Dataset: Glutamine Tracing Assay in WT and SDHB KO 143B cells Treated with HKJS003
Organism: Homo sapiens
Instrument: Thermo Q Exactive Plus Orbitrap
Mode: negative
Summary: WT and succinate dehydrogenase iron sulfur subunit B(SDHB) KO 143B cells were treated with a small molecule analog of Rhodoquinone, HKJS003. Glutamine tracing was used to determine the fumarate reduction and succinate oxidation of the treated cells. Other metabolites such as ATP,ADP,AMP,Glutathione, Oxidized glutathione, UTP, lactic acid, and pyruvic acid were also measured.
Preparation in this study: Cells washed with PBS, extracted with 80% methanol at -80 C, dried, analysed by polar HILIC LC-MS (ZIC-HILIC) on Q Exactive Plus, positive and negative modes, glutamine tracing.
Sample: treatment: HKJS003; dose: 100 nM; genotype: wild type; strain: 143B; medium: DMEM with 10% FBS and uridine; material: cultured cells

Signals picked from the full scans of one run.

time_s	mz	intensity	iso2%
148	207.012	3.2e5	-
148	255.114	2.5e5	-
148	145.086	8.4e4	-
149	182.045	1.8e5	-
151	213.963	1.7e5	-
151	85.065	8.2e4	-
151	78.958	5.9e4	-
151	200.173	5.7e4	-
151	289.120	1.1e5	-
151	262.579	6.8e4	-
151	309.102	6.5e4	-
152	180.033	1.2e5	-
152	170.996	5.9e4	-
153	506.247	4.7e5	6
153	566.284	6.7e4	-
153	133.065	6.5e4	-
154	513.155	6.8e4	-
155	193.073	9.6e4	-
155	178.903	8.0e4	-
155	220.084	7.7e4	-
155	187.073	7.7e4	-
155	147.055	7.5e4	-
155	119.035	7.2e4	-
155	139.014	6.1e4	-
155	129.030	5.8e4	-
156	172.991	7.8e4	-
158	117.020	1.9e5	-
158	94.040	1.2e5	-
158	137.046	1.1e5	-
158	97.003	9.8e4	-
158	197.083	7.6e4	-
158	132.029	7.3e4	-
158	93.045	6.8e4	-
158	144.019	6.5e4	-
158	112.998	6.1e4	-
161	192.066	5.0e5	-
161	134.006	1.1e5	-
161	164.071	7.2e4	-
161	155.071	7.1e4	-
162	131.070	8.2e4	-
164	164.046	3.2e5	-
164	228.089	2.0e5	-
164	115.014	1.8e5	-
164	132.019	1.7e5	-
164	100.998	1.2e5	-
164	109.003	9.5e4	-
164	131.043	8.0e4	-
164	126.055	7.7e4	-
164	278.116	6.9e4	-
164	249.090	6.5e4	-
164	124.014	6.0e4	-
164	99.044	5.9e4	-
165	150.001	6.2e4	-
167	371.060	2.3e5	-
168	172.062	5.1e5	-
168	173.046	4.7e5	-
168	108.019	4.7e5	-
168	213.089	4.3e5	-
168	187.062	4.3e5	-
168	160.051	4.2e5	-
168	210.078	3.9e5	-
168	119.024	3.7e5	-
168	225.089	3.5e5	-
168	116.024	3.5e5	-
168	161.046	3.4e5	-
168	214.073	3.1e5	-
168	216.089	3.1e5	-
168	161.082	3.0e5	-
168	117.019	3.0e5	-
168	135.030	2.9e5	-
168	201.078	2.9e5	-
168	158.046	2.8e5	-
168	89.013	2.7e5	-
168	135.055	2.5e5	-
168	174.078	2.5e5	-
168	212.094	2.5e5	-
168	147.030	2.4e5	-
168	156.056	2.3e5	-
168	120.019	2.3e5	-
168	188.057	2.3e5	-
168	196.062	2.3e5	-
168	155.035	2.2e5	-
168	135.067	2.2e5	-
168	237.089	2.2e5	-
168	203.093	2.1e5	-
168	169.051	1.9e5	-
168	205.073	1.8e5	-
168	243.100	1.8e5	-
168	143.035	1.7e5	-
168	142.040	1.7e5	-
168	230.105	1.6e5	-
168	178.061	1.6e5	-
168	211.073	1.6e5	-
168	229.084	1.6e5	-
168	179.057	1.5e5	-
168	199.073	1.5e5	-
168	199.062	1.5e5	-
168	177.041	1.5e5	-
168	223.074	1.4e5	-
168	203.057	1.4e5	-
168	162.030	1.4e5	-
168	158.035	1.4e5	-
168	106.048	1.3e5	-
168	185.046	1.3e5	-
168	172.070	1.3e5	-
168	84.027	1.3e5	-
168	218.104	1.2e5	-
168	172.051	1.2e5	-
168	144.019	1.2e5	-
168	255.100	1.1e5	-
168	170.046	1.1e5	-
168	176.057	1.1e5	-
168	158.054	1.1e5	-
168	226.073	1.1e5	-
168	106.043	1.1e5	-
168	180.077	1.0e5	-
168	106.044	1.0e5	-
168	115.029	1.0e5	-
168	117.045	9.7e4	-
168	189.041	9.6e4	-
168	160.070	9.2e4	-
168	123.030	9.0e4	-
168	212.057	9.0e4	-
168	227.105	8.7e4	-
168	199.098	8.4e4	-
168	168.041	8.3e4	-
168	108.032	8.2e4	-
168	92.013	8.1e4	-
168	226.109	7.9e4	-
168	141.030	7.8e4	-
168	137.054	7.5e4	-
168	222.078	7.5e4	-
168	155.045	7.4e4	-
168	137.071	7.3e4	-
168	149.071	6.8e4	-
168	139.062	6.7e4	-
168	180.041	6.6e4	-
168	257.080	6.6e4	-
168	119.048	6.6e4	-
168	238.085	6.5e4	-
168	241.120	6.5e4	-
168	124.059	6.4e4	-
168	151.070	6.3e4	-
168	246.100	6.3e4	-
168	139.014	6.2e4	-
168	170.072	6.1e4	-
168	239.069	6.0e4	-
168	271.095	5.8e4	-
168	221.068	5.7e4	-
168	192.077	5.7e4	-
169	244.062	6.8e4	-
169	155.070	6.1e4	-
171	71.013	8.0e4	-
171	170.996	7.0e4	-
171	99.044	5.8e4	-
172	146.965	3.9e5	-
172	241.073	8.3e4	-
172	187.098	7.6e4	-
172	206.163	7.2e4	-
172	93.045	6.3e4	-
172	111.044	6.0e4	-
174	117.020	1.5e5	-
174	220.101	5.7e4	-
175	220.065	2.0e5	-
175	188.986	6.4e4	-
178	143.036	1.1e5	-
178	144.019	9.0e4	-
178	218.068	8.9e4	-
178	217.073	7.9e4	-
178	201.089	7.5e4	-
178	95.060	7.5e4	-
178	197.083	7.1e4	-
178	147.055	6.1e4	-
178	153.066	6.0e4	-
180	146.054	2.0e5	-
180	115.014	1.4e5	-
180	209.045	1.1e5	-
180	122.071	1.0e5	-
180	135.038	8.6e4	-
180	72.008	8.5e4	-
180	131.043	8.4e4	-
180	106.044	7.9e4	-
180	84.019	7.6e4	-
180	130.094	6.3e4	-
180	93.045	5.9e4	-
180	136.014	5.8e4	-
180	139.014	5.7e4	-
181	76.003	4.5e5	-
181	94.003	3.1e5	-
181	76.987	2.3e5	-
181	117.020	1.8e5	-
181	100.998	1.4e5	-
181	104.024	1.2e5	-
181	137.046	9.3e4	-
181	73.016	8.9e4	-
181	170.046	8.9e4	-
181	154.061	8.1e4	-
181	176.057	7.9e4	-
181	124.014	6.7e4	-
181	121.003	5.9e4	-
181	212.057	5.7e4	-
181	88.003	5.7e4	-
183	149.035	9.5e4	-
183	269.116	9.1e4	-
183	117.928	8.7e4	-
183	215.093	8.3e4	-
183	103.034	8.2e4	-
183	121.059	8.1e4	-
183	133.065	6.5e4	-
184	155.070	6.0e4	-
185	158.081	6.4e4	-
187	188.092	2.8e5	-
187	106.048	7.7e4	-
187	72.992	6.3e4	-
187	99.044	6.0e4	-
187	194.057	5.8e4	-
188	172.040	1.2e5	-
188	168.049	6.2e4	-
190	191.057	2.1e5	-
190	117.019	1.5e5	-
190	185.046	1.1e5	-
190	108.032	8.0e4	-
190	115.029	7.4e4	-
190	180.989	6.3e4	-
193	178.050	3.8e5	-
193	135.011	2.3e5	-
193	142.050	7.4e4	-
194	192.060	3.9e5	-
194	117.019	1.4e5	-
194	158.054	1.0e5	-
194	197.083	6.9e4	-
194	219.089	6.1e4	-
194	144.045	6.0e4	-
194	149.082	6.0e4	-
199	241.083	2.4e5	-
199	117.019	1.7e5	-
199	72.992	7.0e4	-
199	84.019	6.7e4	-
199	150.001	6.1e4	-
199	304.079	6.1e4	-
199	119.035	5.8e4	-
199	352.041	6.6e4	-
201	176.020	2.2e5	-
201	98.060	8.7e4	-
201	375.031	8.6e4	-
203	176.038	4.3e5	-
204	165.077	4.0e5	-
204	117.019	1.6e5	-
204	118.004	7.5e4	-
204	137.082	6.1e4	-
204	170.046	5.7e4	-
206	146.027	9.7e4	-
206	99.044	6.1e4	-
207	117.055	1.3e5	-
209	455.115	2.6e5	-
210	75.007	5.0e5	-
210	76.003	3.6e5	-
210	76.987	2.1e5	-
210	100.998	1.4e5	-
210	159.030	1.4e5	-
210	179.057	1.2e5	-
210	238.109	1.1e5	-
210	149.035	8.9e4	-
210	79.029	8.7e4	-
210	141.030	8.5e4	-
210	143.036	8.1e4	-
210	72.008	7.8e4	-
210	154.061	6.8e4	-
210	170.046	6.8e4	-
210	212.057	6.0e4	-
210	121.003	5.8e4	-
212	117.019	1.6e5	-
212	158.054	8.3e4	-
212	131.043	8.0e4	-
212	149.054	7.6e4	-
212	139.975	7.2e4	-
212	126.055	6.4e4	-
213	236.096	1.3e5	-
213	227.053	1.0e5	-
213	456.106	9.8e4	-
213	377.138	6.2e4	-
215	93.033	5.1e5	-
215	376.134	2.8e5	-
216	117.019	1.2e5	-
216	106.048	6.2e4	-
217	226.552	4.8e5	-
217	139.075	7.6e4	-
219	162.959	1.1e5	-
220	110.975	6.4e4	-
222	218.103	2.6e5	-
222	117.020	1.7e5	-
222	182.047	9.2e4	-
222	143.036	9.0e4	-
222	97.003	7.8e4	-
222	132.039	7.1e4	-
222	215.093	6.8e4	-
222	119.043	6.8e4	-
222	187.073	6.5e4	-
222	159.102	5.7e4	-
223	93.045	1.1e5	-
223	248.998	7.1e4	-
223	212.057	6.8e4	-
223	149.082	6.6e4	-
223	154.061	6.4e4	-
223	219.088	5.9e4	-
228	197.083	6.9e4	-
228	187.097	6.0e4	-
229	76.003	2.3e5	-
229	100.998	8.7e4	-
231	122.967	6.4e4	-
231	133.065	6.3e4	-
232	150.055	3.5e5	-
232	138.055	8.9e4	-
233	191.082	2.7e5	-
233	345.126	7.0e4	-
235	166.050	1.3e5	-
236	117.019	1.4e5	-
236	129.038	5.7e4	-
238	94.040	6.9e4	-
238	106.048	6.5e4	-
239	204.066	7.4e4	-
239	79.029	7.1e4	-
239	106.043	7.1e4	-
239	207.088	5.8e4	-
241	228.932	6.5e4	-
242	197.083	8.6e4	-
242	137.046	8.1e4	-
242	149.082	7.1e4	-
242	173.117	5.9e4	-
242	252.088	2.2e5	-
244	192.033	4.2e5	-
244	134.047	2.8e5	-
244	147.030	1.9e5	-
244	174.067	1.8e5	-
244	211.073	1.6e5	-
244	142.040	1.4e5	-
244	143.036	1.3e5	-
244	193.073	1.2e5	-
244	177.041	1.1e5	-
244	100.998	1.1e5	-
244	115.029	1.1e5	-
244	170.046	1.0e5	-
244	240.089	1.0e5	-
244	172.051	9.4e4	-
244	92.032	8.2e4	-
244	131.043	7.9e4	-
244	123.030	7.8e4	-
244	118.004	7.6e4	-
244	217.073	7.4e4	-
244	121.059	7.4e4	-
244	190.062	7.4e4	-
244	144.019	7.3e4	-
244	197.058	7.2e4	-
244	212.057	7.2e4	-
244	215.093	7.1e4	-
244	147.055	7.0e4	-
244	217.084	6.8e4	-
244	119.043	6.7e4	-
244	146.046	6.7e4	-
244	215.068	6.3e4	-
244	219.088	6.3e4	-
244	170.072	6.2e4	-
244	124.014	6.0e4	-
244	231.100	5.7e4	-
244	176.093	5.7e4	-
245	76.003	4.5e5	-
245	117.020	2.4e5	-
245	76.987	2.1e5	-
245	115.050	1.3e5	-
245	97.003	1.2e5	-
245	109.003	1.1e5	-
245	84.019	1.0e5	-
245	139.014	8.3e4	-
245	154.061	7.9e4	-
245	106.044	7.8e4	-
245	187.081	7.7e4	-
245	151.012	7.2e4	-
245	181.051	7.0e4	-
245	189.041	6.7e4	-
245	214.109	6.6e4	-
245	164.065	6.0e4	-
245	178.073	5.8e4	-
248	106.036	5.7e4	-
249	162.022	1.3e5	-
249	289.102	1.1e5	-
251	172.957	1.4e5	-
251	169.051	1.4e5	-
251	108.032	9.1e4	-
251	187.073	7.2e4	-
251	112.998	6.9e4	-
251	169.123	5.8e4	-
251	200.173	5.7e4	-
252	103.039	1.7e5	-
257	117.020	1.3e5	-
258	236.060	1.1e5	-
258	213.149	7.1e4	-
258	134.894	6.3e4	-
260	222.097	1.1e5	-
261	88.039	3.1e5	-
262	132.011	2.4e5	-
